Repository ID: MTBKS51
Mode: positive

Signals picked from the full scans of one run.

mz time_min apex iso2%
616.465 15.39 6.0e1 -
398.371 15.39 5.1e1 -
432.352 15.39 4.8e1 -
430.436 15.39 4.8e1 -
367.316 15.39 4.3e1 -
660.499 15.39 4.1e1 -
648.639 15.40 1.8e2 -
141.001 15.40 1.6e2 -
456.460 15.40 1.6e2 -
467.442 15.40 1.5e2 -
436.391 15.40 1.5e2 -
595.598 15.40 1.2e2 -
601.549 15.40 9.7e1 -
641.578 15.40 7.2e1 -
427.397 15.40 6.6e1 -
696.626 15.40 6.5e1 -
286.913 15.40 5.7e1 -
313.908 15.40 5.5e1 -
383.346 15.40 5.3e1 -
790.579 15.40 4.4e1 -
498.403 15.41 1.1e2 -
554.467 15.41 1.1e2 -
501.414 15.41 9.6e1 -
419.338 15.41 7.4e1 -
712.646 15.41 7.1e1 -
165.996 15.41 5.9e1 -
531.465 15.42 1.5e2 -
664.669 15.42 1.2e2 -
676.666 15.42 1.1e2 -
391.301 15.42 1.0e2 -
434.371 15.42 9.7e1 -
380.326 15.42 7.6e1 -
366.320 15.42 7.6e1 -
675.650 15.42 7.2e1 -
714.689 15.42 5.0e1 -
245.888 15.42 4.6e1 -
435.374 15.42 1.1e2 -
583.500 15.42 6.6e1 -
407.336 15.42 6.1e1 -
747.576 15.42 5.3e1 -
327.271 15.42 4.4e1 -
400.392 15.42 3.8e1 -
465.420 15.43 1.6e2 -
489.413 15.43 1.2e2 -
437.389 15.43 1.0e2 -
659.636 15.43 6.8e1 -
457.460 15.43 6.3e1 -
694.611 15.43 5.8e1 -
270.285 15.43 4.9e1 -
357.262 15.43 4.7e1 -
378.329 15.43 4.7e1 -
443.446 15.43 4.6e1 -
553.549 15.44 1.9e2 -
141.989 15.44 1.5e2 -
599.527 15.44 1.1e2 -
638.656 15.44 1.1e2 -
542.572 15.44 6.2e1 -
716.550 15.44 5.3e1 -
431.344 15.44 4.8e1 -
341.285 15.44 4.6e1 -
573.518 15.45 1.5e2 -
585.510 15.45 1.2e2 -
700.668 15.45 7.0e1 -
158.973 15.45 5.8e1 -
595.483 15.45 4.9e1 -
795.581 15.45 4.4e1 -
554.459 15.46 8.9e1 -
629.583 15.46 8.2e1 -
596.501 15.46 8.1e1 -
457.356 15.46 6.7e1 -
685.629 15.46 5.3e1 -
406.349 15.46 4.7e1 -
920.717 15.46 4.5e1 -
313.914 15.46 4.3e1 -
445.342 15.47 1.3e2 -
449.387 15.47 1.0e2 -
661.639 15.47 9.7e1 -
698.630 15.47 8.7e1 -
409.364 15.47 8.4e1 -
443.336 15.47 7.0e1 -
393.318 15.47 4.8e1 -
384.362 15.47 4.5e1 -
473.493 15.47 3.9e1 -
434.377 15.47 9.8e1 -
639.665 15.47 7.2e1 -
351.273 15.47 5.7e1 -
444.357 15.47 5.0e1 -
724.669 15.47 5.0e1 -
511.387 15.47 4.8e1 -
575.404 15.47 4.0e1 -
383.344 15.47 3.9e1 -
256.271 15.47 3.8e1 -
271.279 15.48 1.2e2 -
668.618 15.48 1.0e2 -
686.648 15.48 9.7e1 -
471.366 15.48 6.2e1 -
663.470 15.48 4.8e1 -
704.554 15.48 4.8e1 -
443.441 15.48 4.2e1 -
706.615 15.48 3.9e1 -
